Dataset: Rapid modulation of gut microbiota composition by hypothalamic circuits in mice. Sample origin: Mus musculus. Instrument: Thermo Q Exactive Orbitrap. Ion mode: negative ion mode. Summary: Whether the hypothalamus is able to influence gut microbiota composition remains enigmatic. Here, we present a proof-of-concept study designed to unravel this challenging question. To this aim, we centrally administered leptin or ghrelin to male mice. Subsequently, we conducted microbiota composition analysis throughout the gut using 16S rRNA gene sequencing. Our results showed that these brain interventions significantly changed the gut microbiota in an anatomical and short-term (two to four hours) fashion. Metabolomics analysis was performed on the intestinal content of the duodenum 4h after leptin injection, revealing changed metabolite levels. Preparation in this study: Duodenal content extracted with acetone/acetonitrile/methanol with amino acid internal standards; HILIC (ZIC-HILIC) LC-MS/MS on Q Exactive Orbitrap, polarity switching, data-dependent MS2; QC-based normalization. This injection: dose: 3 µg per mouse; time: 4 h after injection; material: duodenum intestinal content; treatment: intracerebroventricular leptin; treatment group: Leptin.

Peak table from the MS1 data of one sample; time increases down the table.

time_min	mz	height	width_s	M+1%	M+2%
4.59	288.1199	2.2e5	20	-	-
4.59	229.0053	2.0e5	20	-	-
4.59	775.5507	2.0e5	26	47	-
4.59	225.0629	1.8e5	20	-	-
4.59	180.9821	1.8e5	20	-	-
4.59	156.0312	1.7e5	16	-	-
4.59	282.0663	1.5e5	16	-	-
4.59	511.2546	1.4e5	29	-	-
4.59	337.0387	1.4e5	33	-	-
4.59	198.0273	1.2e5	16	-	-
4.59	385.2091	1.1e5	20	-	-
4.59	401.1458	9.4e4	16	-	-
4.59	324.0966	8.1e4	23	-	-
4.59	290.0814	7.8e4	20	-	-
4.59	649.3601	6.5e4	30	-	-
4.59	126.9303	6.3e4	29	-	-
4.59	376.1436	5.8e4	26	-	-
4.59	135.0211	5.6e4	53	-	-
4.59	244.9855	5.6e4	189	-	-
4.59	761.5373	5.2e4	13	-	-
4.59	542.3148	4.8e4	23	-	-
4.59	274.0231	4.2e4	49	-	-
4.59	146.0372	4.2e4	43	-	-
4.59	192.0344	4.0e4	39	-	-
4.59	351.1312	3.8e4	52	-	-
4.59	611.3807	2.9e4	26	-	-
4.59	112.9806	2.2e4	23	-	-
4.65	263.0381	2.9e5	20	-	-
4.65	241.0469	2.0e5	20	-	-
4.65	330.0241	1.2e5	46	-	-
4.65	183.0048	9.3e4	20	-	-
4.65	396.0905	7.9e4	20	-	-
4.65	243.9922	7.4e4	26	-	-
4.65	351.1158	7.1e4	20	-	-
4.65	543.2617	6.0e4	20	-	-
4.65	84.9436	5.5e4	53	-	-
4.65	232.0827	5.5e4	16	-	-
4.65	237.0621	4.5e4	16	-	-
4.65	487.2372	4.4e4	33	-	-
4.65	221.0304	4.2e4	69	-	-
4.65	165.0204	3.5e4	30	-	-
4.65	553.3003	3.0e4	20	-	-
4.65	503.1561	2.8e4	16	-	-
4.70	119.0362	7.1e5	43	6	-
4.70	131.0361	5.6e5	20	-	-
4.70	239.0774	3.0e5	20	-	-
4.70	83.0255	2.8e5	49	-	-
4.70	71.0139	2.3e5	20	-	-
4.70	113.0257	2.1e5	26	-	-
4.70	276.9886	1.7e5	20	-	-
4.70	296.0809	1.2e5	26	-	-
4.70	278.9857	1.2e5	16	-	-
4.70	126.0209	9.1e4	36	-	-
4.70	509.2386	7.9e4	23	-	-
4.70	191.0204	6.9e4	49	-	-
4.70	132.0315	6.0e4	13	-	-
4.70	277.0230	5.9e4	16	-	-
4.70	499.2730	5.3e4	23	-	-
4.70	308.0811	5.2e4	23	-	-
4.70	133.0519	5.1e4	30	-	-
4.70	194.9895	4.4e4	131	-	-
4.70	399.1659	3.8e4	16	-	-
4.70	631.2086	3.5e4	16	-	-
4.70	106.0421	3.1e4	29	-	-
4.70	116.9298	2.2e4	23	-	-
4.76	134.0484	5.7e5	16	-	-
4.76	182.0467	2.1e5	46	-	-
4.76	113.0005	1.0e5	241	-	-
4.76	124.0165	9.3e4	49	-	-
4.76	430.2081	9.1e4	13	-	-
4.76	240.0645	8.5e4	17	-	-
4.76	134.8958	8.3e4	36	-	-
4.76	204.0886	7.9e4	13	-	-
4.76	101.0255	7.5e4	36	-	-
4.76	347.1352	7.2e4	20	-	-
4.76	125.0005	5.9e4	53	-	-
4.76	163.0622	4.8e4	20	-	-
4.76	110.9770	4.8e4	49	-	-
4.76	166.0519	4.4e4	49	-	-
4.76	73.9707	4.4e4	69	-	-
4.76	122.0261	4.4e4	59	-	-
4.76	164.0477	4.0e4	56	-	-
4.76	162.0320	3.6e4	36	-	-
4.76	88.9886	2.5e4	17	-	-
4.76	94.0122	2.5e4	20	-	-
4.81	169.0516	3.6e5	39	11	-
4.81	291.0832	2.9e5	13	18	-
4.81	223.0499	2.8e5	17	-	-
4.81	265.0825	2.6e5	17	-	-
4.81	281.0544	1.8e5	13	-	-
4.81	702.3664	1.3e5	17	-	-
4.81	245.0778	1.0e5	13	-	-
4.81	138.0209	9.0e4	52	-	-
4.81	236.0603	8.1e4	13	-	-
4.81	165.0314	8.1e4	53	-	-
4.81	225.0465	8.1e4	13	-	-
4.81	127.0161	7.4e4	59	-	-
4.81	82.9465	7.0e4	43	-	-
4.81	118.9053	6.8e4	46	-	-
4.81	156.0063	6.8e4	36	-	-
4.81	122.0009	6.1e4	241	-	-
4.81	483.2231	6.1e4	13	-	-
4.81	417.1987	5.9e4	17	-	-
4.81	311.1684	5.6e4	69	-	-
4.81	265.1475	5.4e4	43	-	-
4.81	525.2693	5.1e4	46	-	-
4.81	109.0419	4.9e4	104	-	-
4.81	137.0255	4.9e4	69	-	-
4.81	403.1973	4.2e4	39	-	-
4.81	125.0733	3.9e4	13	-	-
4.81	88.0045	3.8e4	85	-	-
4.81	415.1612	3.8e4	13	-	-
4.81	134.0373	3.7e4	39	-	-
4.81	173.0474	3.5e4	78	-	-
4.81	128.0188	3.2e4	53	-	-
4.81	186.0422	3.2e4	20	-	-
4.87	134.8662	6.9e5	23	-	-
4.87	136.8643	3.3e5	23	-	-
4.87	245.9841	2.7e5	43	-	-
4.87	259.0222	2.2e5	20	-	-
4.87	154.9997	1.6e5	46	-	-
4.87	90.9814	1.6e5	46	-	-
4.87	570.3107	1.5e5	30	40	-
4.87	122.9771	1.4e5	43	-	-
4.87	286.0412	1.4e5	20	-	-
4.87	350.1280	1.3e5	43	-	-
4.87	241.0125	1.2e5	26	-	-
4.87	507.2225	1.2e5	20	-	-
4.87	142.9996	1.1e5	20	-	-
4.87	332.1462	1.0e5	17	-	-
4.87	167.0570	9.8e4	13	-	-
4.87	188.0570	9.7e4	46	-	-
4.87	530.2786	9.6e4	33	-	-
4.87	84.0096	8.1e4	62	-	-
4.87	155.8753	7.5e4	17	-	-
4.87	139.0048	7.1e4	33	-	-
4.87	261.0191	7.1e4	23	-	-
4.87	188.0232	6.7e4	23	-	-
4.87	112.9827	5.7e4	52	-	-
4.87	126.9063	5.6e4	43	-	-
4.87	80.9656	5.5e4	33	-	-
4.87	140.9874	5.5e4	36	-	-
4.87	392.1751	5.1e4	20	-	-
4.87	325.1841	5.0e4	36	-	-
4.87	145.0630	4.9e4	69	-	-
4.87	136.9926	4.8e4	23	-	-
4.87	318.9626	4.6e4	17	-	-
4.87	387.1677	4.3e4	13	-	-
4.87	212.9996	4.1e4	27	-	-
4.87	243.0092	4.1e4	43	-	-
4.87	163.0161	3.7e4	72	-	-
4.87	169.0630	3.7e4	23	-	-
4.87	175.0032	3.0e4	62	-	-
4.87	401.1822	3.0e4	17	-	-
4.92	160.8430	3.8e5	17	-	-
4.92	133.0155	3.5e5	33	-	-
4.92	231.9318	3.2e5	36	-	-
4.92	162.8402	3.0e5	17	-	-
4.92	175.0257	2.9e5	49	-	-
4.92	411.1079	2.9e5	17	-	-
4.92	440.1693	2.5e5	13	-	-
4.92	96.0099	1.9e5	53	-	-
4.92	467.1884	1.6e5	13	-	-
4.92	99.0096	1.6e5	36	-	-
4.92	577.1595	1.4e5	27	-	-
4.92	237.0256	1.1e5	53	-	-
4.92	211.0020	1.1e5	27	-	-
4.92	164.8372	9.5e4	13	-	-
4.92	245.1143	9.5e4	13	-	-
4.92	392.1383	9.4e4	30	-	-
4.92	211.0290	9.4e4	39	-	-
4.92	166.0155	9.3e4	33	-	-
4.92	413.1045	9.1e4	13	-	-
4.92	250.9868	8.7e4	13	-	-
4.92	150.9926	7.8e4	182	-	-
4.92	268.0304	7.1e4	36	-	-
4.92	72.9933	7.1e4	30	-	-
4.92	138.9719	6.9e4	40	-	-
4.92	182.9244	6.8e4	69	-	-
4.92	189.0415	6.7e4	23	-	-
4.92	161.0468	6.6e4	36	-	-
4.92	187.8616	6.6e4	13	-	-
4.92	305.0124	6.1e4	36	-	-
4.92	501.2305	5.9e4	17	-	-
4.92	199.0383	5.8e4	23	-	-
4.92	208.9861	5.0e4	36	-	-
4.92	136.0163	4.9e4	66	-	-
4.92	363.1298	4.8e4	26	-	-
4.92	137.0005	4.8e4	33	-	-
4.92	368.1228	4.5e4	13	-	-
4.92	380.1747	4.4e4	27	-	-
4.92	238.0206	4.2e4	33	-	-
4.92	158.0106	4.1e4	43	-	-
4.92	63.9925	4.0e4	43	-	-
4.92	127.9405	3.9e4	53	-	-
4.92	115.0162	3.9e4	20	-	-
4.92	535.2537	3.8e4	13	-	-
4.92	395.1339	3.7e4	36	-	-
4.92	190.9295	3.5e4	20	-	-
4.92	168.9821	3.1e4	33	-	-
4.92	157.8731	3.0e4	13	-	-
4.92	187.0986	2.9e4	33	-	-
4.92	666.1634	2.8e4	75	-	-
4.98	375.1312	3.3e5	17	-	-
4.98	255.0883	2.4e5	20	-	-
4.98	327.0754	1.4e5	13	-	-
4.98	354.0942	1.4e5	17	-	-
4.98	100.0049	8.0e4	46	-	-
4.98	211.0827	7.9e4	17	-	-
4.98	236.0053	7.6e4	33	-	-
4.98	225.0076	6.6e4	23	-	-
4.98	890.4249	5.9e4	17	-	-
4.98	138.8613	5.7e4	20	-	-
4.98	337.1046	5.5e4	17	-	-
4.98	126.9531	5.4e4	36	-	-
4.98	69.0095	4.9e4	53	-	-
4.98	152.9874	4.2e4	43	-	-
4.98	178.0268	3.9e4	65	-	-
4.98	391.2705	3.8e4	23	-	-
4.98	127.0526	3.7e4	33	-	-
4.98	164.9951	3.4e4	43	-	-
4.98	738.5092	3.1e4	20	-	-
4.98	128.9843	2.5e4	20	-	-
5.03	806.3924	7.6e4	17	-	-
5.03	138.0320	6.7e4	72	-	-
5.03	204.0704	6.6e4	59	-	-
5.03	140.0365	6.5e4	59	-	-
5.03	162.8951	5.9e4	33	-	-
5.03	330.1305	5.8e4	33	-	-
5.03	891.4258	5.6e4	13	-	-
5.03	310.9318	5.1e4	49	-	-
5.03	130.0423	3.4e4	17	-	-
5.09	756.3418	5.2e5	17	36	-
5.09	357.0552	4.2e5	13	-	-
5.09	125.9301	3.3e5	134	-	-
5.09	333.0939	2.8e5	17	-	-
5.09	371.0056	2.5e5	13	-	-
5.09	443.1320	1.8e5	13	-	-
5.09	539.1810	1.4e5	20	-	-
5.09	390.0979	1.4e5	13	-	-
5.09	373.0026	1.4e5	13	-	-
5.09	527.1635	1.4e5	13	-	-
5.09	200.0569	1.1e5	16	-	-
5.09	159.0311	8.4e4	30	-	-
5.09	742.3597	7.1e4	13	-	-
5.09	241.0584	4.1e4	13	-	-
5.09	206.0501	3.8e4	43	-	-
5.14	664.3031	2.8e5	16	34	-
5.14	187.0038	2.7e5	16	-	-
5.14	197.0323	1.8e5	13	-	-
5.14	265.0188	1.6e5	13	-	-
5.14	61.9863	1.0e5	30	-	-
5.14	229.0097	9.7e4	75	-	-
5.14	110.0260	9.7e4	16	-	-
5.14	182.9752	9.2e4	46	-	-
5.14	108.0214	8.6e4	16	-	-
5.14	362.1028	8.5e4	20	-	-
5.14	189.0004	7.9e4	13	-	-
5.14	391.1548	3.7e4	33	-	-
5.14	343.0098	3.6e4	26	-	-
5.14	183.0105	3.0e4	46	-	-
5.20	503.1554	6.4e4	26	-	-
5.20	228.9017	4.7e4	134	-	-
5.20	229.0885	3.3e4	46	-	-
5.25	706.3129	9.4e4	45	-	-
5.25	106.0058	6.6e4	36	-	-
5.25	188.0936	5.9e4	26	-	-
5.25	155.0474	4.0e4	40	-	-
5.31	182.9981	3.1e5	101	-	-
5.31	111.0101	1.4e5	43	-	-
5.31	85.0300	1.2e5	59	-	-
5.31	183.0047	1.1e5	19	-	-
5.31	183.0564	6.3e4	39	-	-
5.31	188.0107	3.4e4	56	-	-
5.31	161.0114	3.2e4	13	-	-
5.36	136.8643	1.7e5	39	-	-
5.41	91.0289	7.8e4	43	-	-
5.47	660.3061	8.5e4	13	-	-
5.47	180.9917	7.5e4	13	-	-
5.47	401.1569	6.2e4	16	-	-
5.47	193.0183	5.9e4	29	-	-
5.47	325.1843	3.4e4	32	-	-
5.52	185.0573	4.4e4	13	-	-
5.52	707.3170	3.3e4	26	-	-
5.52	117.0570	2.9e4	26	-	-
5.58	168.9822	1.0e5	19	-	-
5.58	183.0049	7.1e4	33	-	-
5.58	102.0205	2.9e4	23	-	-
5.63	514.6000	6.3e4	39	-	-
5.63	71.7951	3.2e4	32	-	-
5.68	515.3034	5.0e5	23	-	-
5.68	182.9828	2.7e5	19	-	-
5.68	514.3473	1.6e5	29	-	-
5.68	90.9924	5.1e4	82	-	-
5.68	180.0344	4.9e4	39	-	-
5.74	514.3164	5.0e5	45	-	-
5.74	514.3701	7.8e4	16	-	-
5.79	473.1453	5.4e5	16	29	-
5.79	128.5744	4.7e5	29	-	-
5.79	515.3186	3.4e5	26	-	-
5.79	128.8251	1.2e5	26	-	-
5.79	408.0903	1.2e5	16	-	-
5.79	337.0388	5.2e4	13	-	-
5.79	270.7442	3.0e4	16	-	-
5.79	79.9537	2.4e4	42	-	-
5.85	531.2986	1.7e5	13	-	-
5.85	79.9551	4.5e4	26	-	-
5.90	125.9300	2.3e5	59	-	-
5.96	128.0705	3.0e5	13	-	-
6.01	336.1121	7.8e4	16	-	-
6.01	144.0677	3.9e4	53	-	-
6.01	526.2470	3.6e4	13	-	-
6.06	229.0062	1.7e5	36	-	-
6.06	91.0284	1.3e5	26	-	-
6.06	183.0052	8.7e4	36	-	-
6.06	134.8959	4.6e4	20	-	-
6.06	438.9656	3.8e4	13	-	-
6.06	91.0195	3.0e4	26	-	-
6.06	228.9026	2.9e4	20	-	-
6.06	467.3013	2.3e4	29	-	-
6.12	146.0292	6.3e5	23	-	-
6.12	175.0257	5.0e5	16	-	-
6.12	528.2629	5.0e5	16	31	-
6.12	134.8662	4.8e5	20	-	-
6.12	147.0309	3.5e5	13	-	-
6.12	498.2894	3.3e5	29	28	-
6.12	182.9828	3.0e5	33	-	-
6.12	66.0097	3.0e5	23	-	-
6.12	208.0290	2.9e5	10	-	-
6.12	231.9319	2.6e5	16	-	-
6.12	162.8402	2.0e5	13	-	-
6.12	136.8643	1.9e5	23	-	-
6.12	129.0206	1.7e5	16	-	-
6.12	229.0834	1.7e5	16	-	-
6.12	119.0362	1.6e5	16	-	-
6.12	169.0515	1.5e5	13	-	-
6.12	144.9929	1.3e5	23	-	-
6.12	83.0255	1.2e5	20	-	-
6.12	134.0008	1.2e5	36	-	-
6.12	154.9997	1.1e5	20	-	-
6.12	338.1281	8.8e4	13	-	-
6.12	190.9293	5.3e4	36	-	-
6.12	165.0315	5.3e4	23	-	-
6.12	82.9465	5.3e4	16	-	-
6.12	172.0275	5.2e4	33	-	-
6.12	137.0368	5.1e4	16	-	-
6.12	124.0164	4.9e4	33	-	-
6.12	121.0307	4.9e4	52	-	-
6.12	138.8614	4.9e4	23	-	-
6.12	118.9053	4.9e4	43	-	-
6.12	114.9910	4.8e4	26	-	-
6.12	191.0204	4.6e4	13	-	-
6.12	138.0208	4.5e4	23	-	-
6.12	183.0569	4.5e4	39	-	-
6.12	116.9084	4.3e4	33	-	-
6.12	110.0008	4.3e4	39	-	-
6.12	137.0004	4.1e4	43	-	-
6.12	122.9770	3.8e4	20	-	-
6.12	91.0192	3.7e4	40	-	-
6.12	140.0113	3.7e4	36	-	-
6.12	122.0008	3.5e4	40	-	-
6.12	91.0224	2.6e4	33	-	-
6.17	718.3611	7.0e5	10	-	-
6.17	266.0627	6.3e5	10	-	-
6.17	239.0443	4.5e5	10	-	-
6.17	706.3132	2.9e5	23	24	-
6.17	173.0575	2.2e5	13	-	-
6.17	525.2690	1.2e5	20	-	-
6.17	170.9437	1.1e5	13	-	-
6.17	690.3173	5.9e4	16	-	-
6.17	183.0555	5.1e4	65	-	-
6.17	109.0419	4.4e4	20	-	-
6.17	84.0096	4.1e4	46	-	-
6.17	159.0673	4.0e4	23	-	-
6.17	158.9921	3.8e4	29	-	-
6.23	199.0385	7.1e5	13	-	-
6.23	555.2737	5.9e5	13	-	-
6.23	762.3882	5.8e5	13	-	-
6.23	247.0935	5.7e5	13	-	-
6.23	226.0574	2.3e5	13	-	-
6.23	201.0355	2.1e5	13	-	-
6.23	91.0275	1.8e5	29	-	-
6.23	244.0940	7.6e4	13	-	-
6.23	433.1142	5.6e4	13	-	-
6.23	453.2854	4.1e4	200	-	-
6.23	388.9695	2.9e4	16	-	-
6.23	229.0882	2.4e4	20	-	-
6.28	759.2920	3.0e5	16	-	-
6.28	90.9861	3.4e4	33	-	-
6.28	220.9627	3.2e4	46	-	-
6.28	71.7951	2.3e4	16	-	-
6.34	91.9909	1.6e5	20	-	-
6.34	514.2222	1.3e5	23	-	-
6.34	514.5941	7.6e4	33	-	-
6.34	509.2880	6.3e4	23	-	-
6.39	539.1220	4.5e5	13	-	-
6.39	128.5744	4.3e5	23	-	-
6.39	514.3360	2.4e5	26	-	-
6.39	507.2732	2.4e5	13	-	-
6.39	514.3473	1.3e5	30	-	-
